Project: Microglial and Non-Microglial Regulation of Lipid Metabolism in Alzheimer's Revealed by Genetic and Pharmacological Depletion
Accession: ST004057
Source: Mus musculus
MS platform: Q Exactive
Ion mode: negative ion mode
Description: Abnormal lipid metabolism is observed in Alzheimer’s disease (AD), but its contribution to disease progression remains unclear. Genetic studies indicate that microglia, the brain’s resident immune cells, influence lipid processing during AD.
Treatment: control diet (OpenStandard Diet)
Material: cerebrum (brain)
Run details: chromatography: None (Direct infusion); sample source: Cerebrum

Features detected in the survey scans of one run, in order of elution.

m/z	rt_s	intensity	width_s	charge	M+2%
703.300	184	7.4e4	4	-	-
802.406	184	7.0e4	6	-	-
929.133	184	6.8e4	5	-	-
821.514	184	6.8e4	3	3	-
782.495	184	6.8e4	8	-	-
720.516	184	6.7e4	14	-	-
790.936	184	6.6e4	4	-	-
730.546	184	6.6e4	12	-	-
876.620	184	6.5e4	5	-	-
854.496	184	6.5e4	16	-	-
639.461	184	6.3e4	6	-	-
821.544	184	6.3e4	14	-	-
841.499	184	6.3e4	7	-	-
861.548	184	6.2e4	16	-	-
806.529	184	6.2e4	6	-	-
739.169	184	6.2e4	18	3	-
795.549	184	6.1e4	6	-	-
676.947	184	6.1e4	12	-	-
752.847	184	6.0e4	16	-	-
800.542	184	5.9e4	14	-	-
913.579	184	5.9e4	6	-	-
826.432	184	5.8e4	6	-	-
704.195	184	5.8e4	15	-	-
795.515	184	5.7e4	15	-	-
553.278	184	5.7e4	4	-	-
855.499	184	5.7e4	6	-	-
589.461	184	5.6e4	4	-	-
582.516	184	5.5e4	7	-	-
557.334	184	5.5e4	4	-	-
675.485	184	5.4e4	10	-	-
580.337	184	5.3e4	16	-	-
868.949	184	5.3e4	7	-	-
623.526	184	5.3e4	2	-	-
585.311	184	5.1e4	4	-	-
691.526	184	5.0e4	7	-	-
756.935	184	5.0e4	5	-	-
824.660	184	4.9e4	5	-	-
729.543	184	4.9e4	3	-	-
968.844	184	4.9e4	3	-	-
852.573	184	4.8e4	13	-	-
